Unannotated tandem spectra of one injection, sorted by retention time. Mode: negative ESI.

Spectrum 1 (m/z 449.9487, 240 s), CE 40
mz  height
66.998  3
79.958  6
124.007  99
201.025  4
201.071  36
202.079  100
203.087  80
286.979  8

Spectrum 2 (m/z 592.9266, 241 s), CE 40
mz  height
79.958  3
124.008  58
148.169  3
201.024  3
201.071  29
202.079  100
203.087  76
286.977  13
589.406  4

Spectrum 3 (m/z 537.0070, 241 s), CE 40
mz  height
79.958  4
124.008  100
157.054  2
201.072  18
202.079  50
203.087  46
286.978  33
292.355  1
446.766  1

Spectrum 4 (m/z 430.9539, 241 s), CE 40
mz  height
79.957  11
124.008  100
125.011  1
201.072  7
202.079  21
203.087  18

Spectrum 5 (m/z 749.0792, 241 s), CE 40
mz  height
79.958  1
124.007  100
201.071  5
202.079  15
203.087  13
249.022  46
374.037  7
499.052  2

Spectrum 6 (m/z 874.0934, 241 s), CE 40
mz  height
124.007  100
201.072  4
202.079  13
203.087  11
249.022  41
374.037  13
499.052  16

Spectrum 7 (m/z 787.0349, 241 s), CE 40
mz  height
62.086  2
79.958  2
124.008  100
184.931  2
201.072  20
202.054  4
202.079  64
203.087  54
272.212  2
286.979  57
287.019  3
411.935  2
411.991  10
511.883  2
564.432  2

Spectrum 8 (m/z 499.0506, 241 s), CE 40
mz  height
79.957  3
124.008  100
201.072  4
202.079  9
203.087  8
249.022  21

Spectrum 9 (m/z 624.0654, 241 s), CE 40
mz  height
79.958  2
124.007  100
201.072  5
202.079  13
203.087  10
249.022  40

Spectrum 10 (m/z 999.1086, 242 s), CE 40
mz  height
79.958  2
124.007  100
201.071  7
202.079  18
203.087  15
249.022  43
374.037  7
499.051  33
624.058  3

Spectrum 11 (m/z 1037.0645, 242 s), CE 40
mz  height
58.988  3
109.906  3
124.007  47
201.071  39
202.054  3
202.079  100
203.051  4
203.087  98
286.979  27
411.995  8
523.682  3
537.007  23

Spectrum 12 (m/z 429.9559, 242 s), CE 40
mz  height
79.957  11
124.007  100
201.071  10
202.079  29
203.087  27
207.786  1

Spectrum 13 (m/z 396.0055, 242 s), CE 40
mz  height
63.031  1
79.957  11
124.008  100
201.027  2
201.072  16
202.079  49
202.103  2
203.087  44
203.869  2
380.339  1
396.005  7

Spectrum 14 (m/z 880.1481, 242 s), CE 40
mz  height
124.008  85
126.004  5
201.072  35
202.054  4
202.079  100
203.087  100
249.022  34
374.037  8
499.054  12
811.456  4

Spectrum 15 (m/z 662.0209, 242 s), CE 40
mz  height
111.842  3
124.008  62
182.066  3
201.071  43
202.029  4
202.079  95
203.087  100
286.978  36

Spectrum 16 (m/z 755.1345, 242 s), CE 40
mz  height
61.903  3
124.007  99
201.071  35
202.079  100
203.087  93
226.887  3
249.022  47
374.032  3
456.154  3
715.519  3

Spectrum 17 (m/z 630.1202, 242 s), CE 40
mz  height
65.053  2
79.958  2
124.007  100
145.960  2
201.072  20
202.054  2
202.079  59
203.087  52
249.022  37

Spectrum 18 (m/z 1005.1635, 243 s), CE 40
mz  height
55.906  2
124.007  77
201.072  31
202.079  100
203.087  88
206.861  3
249.022  32
315.272  3
374.037  6
499.050  25

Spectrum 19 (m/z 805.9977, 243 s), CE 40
mz  height
59.063  3
124.008  19
201.072  38
202.079  100
203.087  92
430.958  5
547.704  3

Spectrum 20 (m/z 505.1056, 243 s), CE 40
mz  height
67.920  1
79.958  4
124.008  100
157.181  1
201.072  16
202.079  48
203.087  37
226.928  1
249.022  15
351.266  1

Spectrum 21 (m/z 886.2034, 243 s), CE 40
mz  height
124.007  47
201.040  3
201.048  3
201.071  29
202.079  100
203.087  87
249.021  17
374.038  5

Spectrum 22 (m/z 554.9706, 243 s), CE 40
mz  height
55.038  3
68.963  3
93.077  3
124.007  17
201.072  33
202.079  100
203.087  80
429.956  3
452.898  3

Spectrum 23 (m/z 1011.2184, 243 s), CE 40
mz  height
76.977  4
90.089  3
124.007  50
201.071  35
202.079  100
203.087  90
209.933  3
249.023  13
276.912  3
499.052  13

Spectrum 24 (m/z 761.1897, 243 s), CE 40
mz  height
124.008  51
201.071  33
202.079  100
203.087  88
249.022  21

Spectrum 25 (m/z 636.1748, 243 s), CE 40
mz  height
81.912  3
116.911  3
124.007  71
201.071  37
202.079  100
203.087  89
249.022  27
364.846  3
538.492  3

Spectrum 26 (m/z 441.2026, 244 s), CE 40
mz  height
117.977  4
201.072  32
202.079  100
203.087  84
232.866  3
254.156  5
294.151  4
381.021  4
384.125  3
395.979  4
441.202  69

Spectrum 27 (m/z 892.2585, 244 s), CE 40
mz  height
53.916  3
124.008  38
201.072  31
202.055  5
202.079  100
203.052  3
203.087  80
249.022  17
374.038  5
434.924  3
845.141  3
879.068  4

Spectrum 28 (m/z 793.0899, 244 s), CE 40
mz  height
124.007  21
139.983  3
201.071  36
202.079  100
203.087  83
286.978  16
482.162  3
549.235  3

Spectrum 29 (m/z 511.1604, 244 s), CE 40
mz  height
79.958  5
97.034  3
124.007  100
201.071  29
202.079  77
203.087  85
239.759  3
249.023  15

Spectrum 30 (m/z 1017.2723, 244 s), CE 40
mz  height
74.928  3
81.940  3
124.007  30
201.072  34
202.079  100
203.087  91
249.022  11
499.053  6
512.864  3
655.349  3
861.946  3

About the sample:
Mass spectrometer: Thermo Orbitrap Exploris 120
Run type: pooled QC
Sample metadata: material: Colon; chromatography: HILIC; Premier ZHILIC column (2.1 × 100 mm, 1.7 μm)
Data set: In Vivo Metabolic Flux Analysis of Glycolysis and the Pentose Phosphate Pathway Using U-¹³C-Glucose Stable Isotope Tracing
